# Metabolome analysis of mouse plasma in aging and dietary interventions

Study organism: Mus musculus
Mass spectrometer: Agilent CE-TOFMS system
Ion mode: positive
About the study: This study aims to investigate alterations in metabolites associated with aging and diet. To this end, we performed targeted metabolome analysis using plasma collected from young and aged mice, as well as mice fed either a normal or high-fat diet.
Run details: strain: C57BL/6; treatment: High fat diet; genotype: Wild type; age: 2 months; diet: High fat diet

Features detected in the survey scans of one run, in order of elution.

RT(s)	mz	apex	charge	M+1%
250	385.297	2.3e3	1	33
251	66.314	6.9e3	-	-
251	413.330	3.2e3	-	-
251	87.080	2.8e3	-	-
252	65.991	9.1e3	-	-
252	64.019	2.6e3	-	-
253	68.017	3.9e3	-	-
254	355.287	5.7e3	-	-
254	162.995	3.5e3	-	-
254	182.032	3.4e3	-	-
255	97.171	8.3e3	-	-
255	87.077	2.4e3	-	-
256	66.884	3.4e3	-	-
256	66.253	7.4e3	-	-
258	197.229	2.5e3	-	-
258	66.160	1.3e4	-	-
259	93.054	5.1e3	-	-
259	66.935	3.3e3	-	-
260	107.072	3.7e3	-	-
260	182.037	2.5e3	-	-
261	203.078	2.9e3	1	25
261	487.365	2.7e3	-	-
262	51.106	2.6e3	-	-
262	297.238	2.6e3	-	-
263	162.995	3.5e3	-	-
263	101.010	2.9e3	-	-
263	297.245	2.7e3	-	-
264	66.249	7.8e3	-	-
264	66.024	8.4e3	-	-
264	68.022	4.1e3	-	-
264	182.032	2.9e3	-	-
264	165.013	2.6e3	-	-
265	164.984	2.6e3	-	-
266	67.200	3.2e3	-	-
267	107.069	3.7e3	-	-
267	83.149	2.7e3	-	-
268	93.091	5.1e3	-	-
268	67.531	2.3e3	-	-
269	67.025	3.2e3	-	-
269	97.220	2.4e3	-	-
270	67.238	2.8e3	-	-
272	116.986	4.1e3	-	-
272	67.437	2.5e3	-	-
272	66.160	1.3e4	-	-
272	66.024	8.7e3	-	-
272	66.371	6.2e3	-	-
273	93.050	4.8e3	-	-
274	66.310	6.9e3	-	-
274	487.365	2.8e3	-	-
274	67.370	2.6e3	-	-
275	203.078	2.7e3	-	-
276	66.752	3.9e3	-	-
276	182.037	2.6e3	-	-
278	66.662	4.2e3	-	-
278	101.010	2.9e3	-	-
278	65.869	1.1e4	-	-
278	55.037	1.0e4	-	-
278	165.014	2.8e3	-	-
278	164.984	2.5e3	-	-
279	83.149	2.6e3	-	-
280	116.996	4.2e3	-	-
280	162.990	4.0e3	-	-
280	135.028	3.4e3	-	-
280	84.962	2.6e3	-	-
281	182.032	3.1e3	-	-
282	487.365	2.9e3	-	-
282	67.351	2.5e3	-	-
282	311.254	4.9e3	-	-
283	67.398	2.4e3	-	-
284	251.073	2.8e3	-	-
284	165.013	2.5e3	-	-
284	107.072	3.2e3	-	-
284	67.327	2.6e3	-	-
286	487.358	3.0e3	-	-
286	68.019	4.2e3	-	-
286	68.072	2.9e3	-	-
287	107.069	3.5e3	-	-
288	66.160	1.3e4	-	-
288	55.037	1.0e4	-	-
288	66.005	8.9e3	-	-
288	66.747	4.0e3	-	-
288	267.234	2.7e3	-	-
289	65.916	1.0e4	-	-
289	116.986	3.8e3	-	-
290	66.028	8.9e3	-	-
290	153.035	7.3e3	-	-
290	67.365	2.5e3	-	-
292	93.088	4.7e3	-	-
294	385.290	2.5e3	-	-
294	297.239	2.5e3	-	-
296	67.219	2.9e3	-	-
296	83.149	2.6e3	-	-
298	66.296	6.9e3	-	-
298	66.686	4.4e3	-	-
298	67.026	3.2e3	-	-
298	67.247	2.7e3	-	-
299	183.211	2.3e3	-	-
300	68.020	4.3e3	-	-
300	67.384	2.4e3	-	-
302	64.951	2.3e3	-	-
304	487.360	2.9e3	-	-
304	117.009	2.6e3	-	-
305	116.996	4.4e3	-	-
305	162.995	3.8e3	-	-
305	101.010	2.6e3	-	-
305	267.234	2.4e3	-	-
306	87.080	2.7e3	-	-
306	297.245	2.7e3	-	-
306	165.014	2.8e3	-	-
307	413.323	3.8e3	-	-
308	93.053	5.4e3	-	-
308	93.092	5.1e3	-	-
308	66.343	6.4e3	-	-
308	68.075	2.4e3	-	-
309	66.408	6.1e3	-	-
310	355.287	5.3e3	-	-
312	66.024	9.0e3	-	-
312	66.578	4.8e3	-	-
313	83.149	2.4e3	-	-
314	101.012	2.7e3	-	-
314	182.037	3.0e3	-	-
314	137.032	2.6e3	-	-
316	68.020	3.8e3	-	-
316	65.883	1.0e4	-	-
316	66.380	6.1e3	-	-
316	165.006	2.6e3	-	-
317	311.260	4.6e3	-	-
317	487.365	3.1e3	-	-
318	93.091	5.1e3	-	-
318	93.050	4.6e3	-	-
318	67.025	3.3e3	-	-
318	413.330	3.0e3	-	-
318	67.219	2.8e3	-	-
318	385.290	2.6e3	-	-
320	182.033	2.9e3	-	-
320	64.017	2.5e3	-	-
321	457.352	3.0e3	-	-
321	67.285	2.7e3	-	-
322	55.037	1.0e4	-	-
322	66.277	7.0e3	-	-
322	68.067	2.3e3	-	-
322	87.079	2.5e3	-	-
323	129.029	1.0e4	-	-
325	93.054	5.3e3	-	-
326	66.785	3.8e3	-	-
326	107.069	3.6e3	-	-
326	68.072	2.6e3	-	-
326	297.238	2.8e3	-	-
328	67.025	3.2e3	-	-
329	311.254	4.3e3	-	-
330	65.991	9.1e3	-	-
330	68.998	5.6e3	-	-
330	66.610	4.7e3	-	-
330	84.962	2.4e3	-	-
332	116.997	4.4e3	-	-
332	66.024	8.7e3	-	-
332	116.986	4.3e3	-	-
332	68.020	3.8e3	-	-
332	164.991	2.8e3	-	-
332	165.021	2.7e3	-	-
333	311.254	4.4e3	-	-
333	135.024	3.3e3	-	-
333	487.358	2.9e3	-	-
334	66.160	1.3e4	-	-
334	87.080	2.3e3	-	-
336	66.230	8.3e3	-	-
336	67.384	2.4e3	-	-
337	129.033	1.1e4	-	-
337	64.020	2.7e3	-	-
338	101.012	2.6e3	-	-
338	65.864	1.1e4	-	-
340	125.039	2.9e3	-	-
340	65.968	9.1e3	-	-
340	101.009	2.6e3	-	-
341	182.032	2.9e3	-	-
341	164.984	2.7e3	-	-
342	67.295	2.7e3	-	-
342	297.238	2.3e3	-	-
343	66.860	3.7e3	-	-
344	84.077	2.3e3	-	-
345	66.343	6.4e3	-	-
346	66.230	7.8e3	-	-
346	66.700	4.3e3	-	-
346	183.215	2.4e3	-	-
346	67.427	2.4e3	-	-
346	137.032	2.3e3	-	-
346	129.032	1.0e4	-	-
348	93.050	4.9e3	-	-
348	311.254	4.6e3	-	-
348	68.024	4.0e3	-	-
348	297.245	2.5e3	-	-
349	64.018	2.4e3	-	-
352	55.037	1.0e4	-	-
353	129.028	1.0e4	-	-
353	219.054	4.2e3	-	-
354	66.253	7.7e3	-	-
354	66.380	6.1e3	-	-
354	67.030	3.0e3	-	-
354	68.067	2.6e3	-	-
355	162.990	4.6e3	-	-
356	165.014	2.8e3	-	-
356	101.009	2.6e3	-	-
356	68.071	2.5e3	-	-
356	67.403	2.5e3	-	-
358	66.653	4.3e3	-	-
358	87.081	2.6e3	-	-
359	66.277	7.0e3	-	-
359	67.218	2.9e3	-	-
360	66.324	6.9e3	-	-
360	162.995	3.4e3	-	-
360	67.266	2.7e3	-	-
360	385.291	2.4e3	-	-
360	66.160	1.3e4	-	-
360	129.033	1.1e4	-	-
360	64.018	2.4e3	-	-
361	93.091	5.2e3	-	-
361	311.254	4.1e3	-	-
363	93.054	5.4e3	-	-
363	66.493	5.3e3	-	-
363	182.032	3.3e3	-	-
363	67.294	2.7e3	-	-
363	83.149	2.5e3	-	-
364	97.171	6.0e3	-	-
364	68.022	4.1e3	-	-
364	183.211	2.7e3	-	-
365	66.160	1.3e4	-	-
365	203.078	2.9e3	-	-
366	66.230	8.3e3	-	-
366	64.895	2.3e3	-	-
366	66.014	8.8e3	-	-
366	201.111	2.3e3	-	-
367	116.996	4.6e3	-	-
368	66.253	7.6e3	-	-
368	487.358	2.9e3	-	-
368	413.323	3.7e3	-	-
368	67.021	3.2e3	-	-
369	67.256	2.6e3	-	-
369	87.080	2.6e3	-	-
370	64.980	2.8e3	-	-
370	385.290	2.4e3	-	-
372	56.974	1.2e4	-	-
372	659.991	1.1e4	1	21
372	206.890	1.1e4	-	-
372	441.189	9.9e3	1	27
372	106.949	8.8e3	-	-
372	327.228	8.2e3	1	24
372	415.282	5.6e3	-	-
372	385.278	4.6e3	1	25
372	283.205	4.5e3	-	-
372	429.304	3.9e3	1	27
372	459.312	3.8e3	1	38
372	313.217	3.7e3	-	-
372	132.992	3.7e3	-	-
372	503.337	3.4e3	-	-
372	297.226	3.2e3	-	-
372	357.246	3.1e3	1	23
372	547.359	2.8e3	-	-
372	239.070	2.7e3	-	-
372	138.032	2.5e3	-	-
373	124.923	5.8e3	-	-
374	326.215	4.1e3	-	-
374	269.190	3.2e3	-	-
374	473.329	2.8e3	1	28
374	175.055	4.9e3	-	-
378	93.053	5.0e3	-	-
379	66.196	9.5e3	-	-
379	66.827	3.6e3	-	-
379	182.032	2.5e3	-	-
380	66.160	1.2e4	-	-
380	67.465	2.3e3	-	-
381	66.662	4.2e3	-	-
381	162.995	3.7e3	-	-
382	93.088	4.0e3	-	-
382	165.014	2.6e3	-	-
382	201.112	2.5e3	-	-
382	65.883	1.1e4	-	-
382	67.484	2.3e3	-	-
383	93.054	4.8e3	-	-
384	355.280	5.1e3	-	-
384	182.038	2.4e3	-	-
384	65.719	1.4e4	-	-
385	65.920	9.8e3	-	-
386	403.235	6.2e3	-	-
386	68.020	3.9e3	-	-
386	107.072	3.7e3	-	-
386	487.365	2.8e3	-	-
386	67.233	2.8e3	-	-
386	183.215	2.4e3	-	-
386	67.427	2.3e3	-	-
387	64.979	2.5e3	-	-
388	385.290	2.6e3	-	-
388	51.106	2.3e3	-	-
389	311.254	3.8e3	-	-
390	219.054	3.7e3	-	-
390	66.309	6.6e3	-	-
390	67.169	3.5e3	-	-
390	67.257	2.8e3	-	-
391	311.260	3.8e3	-	-
391	68.023	3.7e3	-	-
392	116.986	4.1e3	-	-
392	116.996	4.4e3	-	-
392	66.799	3.6e3	-	-
393	93.051	5.0e3	-	-
393	165.007	2.5e3	-	-
394	66.775	3.8e3	-	-
394	100.076	3.0e3	-	-
395	117.092	8.9e3	-	-
395	66.827	3.5e3	-	-
395	67.162	3.5e3	-	-
395	203.078	2.5e3	-	-
395	87.080	2.5e3	-	-
396	129.033	1.1e4	-	-
396	66.446	5.5e3	-	-
396	355.287	5.0e3	-	-
396	66.931	3.2e3	-	-
396	65.925	9.9e3	-	-
396	66.629	4.6e3	-	-
396	107.068	3.6e3	-	-
398	55.037	1.0e4	-	-
398	182.032	2.8e3	-	-
398	487.358	2.6e3	-	-
398	65.780	1.2e4	-	-
399	66.028	8.2e3	-	-
399	83.149	2.6e3	-	-
400	489.317	5.1e3	1	28
400	419.383	2.5e3	-	-
400	70.066	9.5e3	-	-
402	65.977	8.7e3	-	-
403	129.029	9.1e3	-	-
403	84.962	2.4e3	-	-
404	65.724	1.4e4	-	-
404	385.290	2.5e3	-	-
405	97.173	3.7e3	-	-
406	65.822	1.2e4	-	-
406	219.054	4.5e3	-	-
406	162.995	3.4e3	-	-
407	413.323	3.4e3	-	-
407	67.276	2.6e3	-	-
407	164.984	2.3e3	-	-
408	97.169	7.3e3	-	-
409	487.365	2.6e3	-	-
410	311.254	3.9e3	-	-
411	165.007	2.4e3	-	-
412	93.091	5.6e3	-	-
412	183.215	2.4e3	-	-
413	162.990	3.4e3	-	-
416	135.024	3.5e3	-	-
416	182.038	2.8e3	-	-
416	101.013	2.6e3	-	-
417	133.035	1.6e4	-	-
417	116.996	5.1e3	-	-
417	162.995	3.5e3	-	-
420	66.507	5.1e3	-	-
420	66.160	1.3e4	-	-
420	64.020	2.6e3	-	-
422	162.990	3.8e3	-	-
422	164.984	2.4e3	-	-
422	311.254	3.9e3	-	-
422	101.009	2.4e3	-	-
424	66.230	8.6e3	-	-
424	66.464	5.6e3	-	-
424	311.260	3.9e3	-	-
425	622.028	1.2e4	-	-
425	55.037	1.1e4	-	-
425	65.996	8.6e3	-	-
425	66.019	8.6e3	-	-
426	413.330	2.8e3	-	-
426	355.287	5.5e3	-	-
426	101.012	2.6e3	-	-
427	162.995	3.1e3	-	-
428	385.290	2.4e3	-	-
428	183.210	2.3e3	-	-
428	66.160	1.3e4	-	-
429	311.254	4.0e3	-	-
430	66.314	6.8e3	-	-
430	66.756	3.9e3	-	-
430	64.980	2.7e3	-	-
430	421.353	2.6e3	-	-
431	182.038	2.7e3	-	-
432	64.021	2.7e3	-	-
432	162.990	3.7e3	-	-
433	67.322	2.6e3	-	-
433	101.009	2.6e3	-	-
434	97.172	5.3e3	-	-
435	66.160	1.3e4	-	-
435	413.331	3.2e3	-	-
435	67.417	2.4e3	-	-
435	197.229	2.4e3	-	-
436	205.196	7.6e3	-	-
436	93.054	5.4e3	-	-
436	83.149	2.5e3	-	-
437	67.181	3.3e3	-	-
438	311.260	4.2e3	-	-
438	125.039	2.8e3	-	-
438	297.238	2.4e3	-	-
438	64.984	2.7e3	-	-
439	116.996	4.9e3	-	-
439	316.286	3.2e3	-	-
439	67.351	2.3e3	-	-
440	66.959	3.0e3	-	-
